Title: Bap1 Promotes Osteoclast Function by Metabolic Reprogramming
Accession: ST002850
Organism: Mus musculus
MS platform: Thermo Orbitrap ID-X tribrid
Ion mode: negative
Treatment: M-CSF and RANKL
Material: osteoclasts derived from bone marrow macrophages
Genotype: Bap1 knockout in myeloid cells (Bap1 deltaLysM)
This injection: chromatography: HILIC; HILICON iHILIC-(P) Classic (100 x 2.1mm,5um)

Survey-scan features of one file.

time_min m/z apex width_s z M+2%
2.06 146.046 2.8e4 7 - -
2.06 447.954 1.1e4 26 - -
2.06 155.010 5.1e3 28 - -
2.06 350.108 4.7e3 32 - -
2.06 99.009 3.9e3 18 - -
2.06 574.131 3.0e3 21 - -
2.09 124.991 2.0e4 7 - -
2.09 74.025 1.5e4 9 - -
2.09 99.045 9.4e3 25 - -
2.09 248.080 2.6e3 21 - -
2.09 174.957 1.9e3 23 - -
2.09 153.067 1.7e3 54 - -
2.12 136.007 4.5e4 7 - -
2.12 429.939 3.7e3 19 - -
2.12 161.009 3.6e3 21 - -
2.12 585.346 3.0e3 33 - -
2.12 151.958 2.3e3 16 - -
2.15 91.030 2.8e4 7 - -
2.15 140.986 9.3e3 41 - -
2.15 429.943 5.4e3 26 - -
2.15 105.970 5.0e3 14 - -
2.15 151.040 4.6e3 16 - -
2.15 258.980 4.3e3 9 - -
2.15 169.087 3.1e3 35 - -
2.15 226.049 3.0e3 33 - -
2.15 503.122 2.6e3 18 - -
2.15 161.082 2.4e3 129 - -
2.15 69.009 2.2e3 30 - -
2.18 301.057 4.5e4 30 1 -
2.18 116.035 3.3e4 25 - -
2.18 96.978 1.9e4 18 - -
2.18 119.035 1.4e4 48 - -
2.18 253.060 7.4e3 24 - -
2.18 79.957 4.5e3 7 - -
2.18 131.010 3.2e3 19 - -
2.18 126.056 2.3e3 21 - -
2.18 215.023 1.9e3 19 - -
2.18 76.988 1.8e3 7 - -
2.21 124.991 2.7e4 18 - -
2.21 171.066 1.7e4 12 - -
2.21 447.950 5.9e3 37 1 -
2.21 127.076 4.9e3 14 - -
2.21 129.032 4.4e3 30 - -
2.21 279.233 4.1e3 28 - -
2.21 303.027 3.9e3 16 - -
2.21 141.021 3.2e3 18 - -
2.21 78.959 2.6e3 14 - -
2.21 138.003 2.0e3 36 - -
2.21 122.985 2.0e3 14 - -
2.21 328.045 2.0e3 14 - -
2.21 428.947 1.5e3 16 - -
2.24 182.013 1.7e4 28 - -
2.24 350.111 5.4e3 32 - -
2.24 144.030 4.7e3 32 - -
2.24 325.967 3.9e3 41 - -
2.24 297.244 2.8e3 27 - -
2.24 294.076 2.1e3 18 - -
2.24 75.010 1.4e3 9 - -
2.27 165.019 2.3e4 11 1 -
2.27 88.040 1.7e4 30 - -
2.27 294.029 4.6e3 12 - -
2.27 325.969 3.3e3 21 - -
2.27 144.057 1.9e3 21 - -
2.27 103.015 1.5e3 18 - -
2.27 157.052 1.4e3 14 - -
2.27 257.140 1.4e3 14 - -
2.30 75.009 4.1e4 23 - -
2.30 112.052 3.2e4 23 - -
2.30 122.976 1.9e4 74 - -
2.30 166.027 7.2e3 7 - -
2.30 91.040 4.1e3 42 - -
2.30 176.002 4.0e3 34 - -
2.30 249.063 4.0e3 9 - -
2.30 114.934 3.6e3 47 - -
2.30 230.024 2.9e3 41 - -
2.30 424.223 2.5e3 14 - -
2.30 133.051 2.2e3 18 - -
2.30 403.945 2.0e3 23 - -
2.30 148.050 1.3e3 23 - -
2.33 74.025 1.6e4 14 - -
2.33 128.032 6.9e3 7 - -
2.33 150.017 5.4e3 39 - -
2.33 193.038 4.0e3 13 - -
2.33 137.024 2.7e3 14 - -
2.33 288.110 2.6e3 13 - -
2.33 196.029 2.4e3 25 - -
2.33 327.997 2.3e3 16 - -
2.33 196.073 2.2e3 9 - -
2.33 405.180 2.1e3 25 - -
2.33 253.050 2.0e3 34 - -
2.33 303.234 1.9e3 36 - -
2.33 154.051 1.8e3 86 - -
2.33 137.061 1.7e3 56 - -
2.33 245.103 1.3e3 21 - -
2.36 149.047 2.3e3 32 - -
2.39 100.926 1.8e3 32 - -
2.39 135.031 1.6e3 20 - -
2.39 83.026 1.3e3 30 - -
2.42 91.030 2.9e4 25 - -
2.42 116.035 2.5e4 9 - -
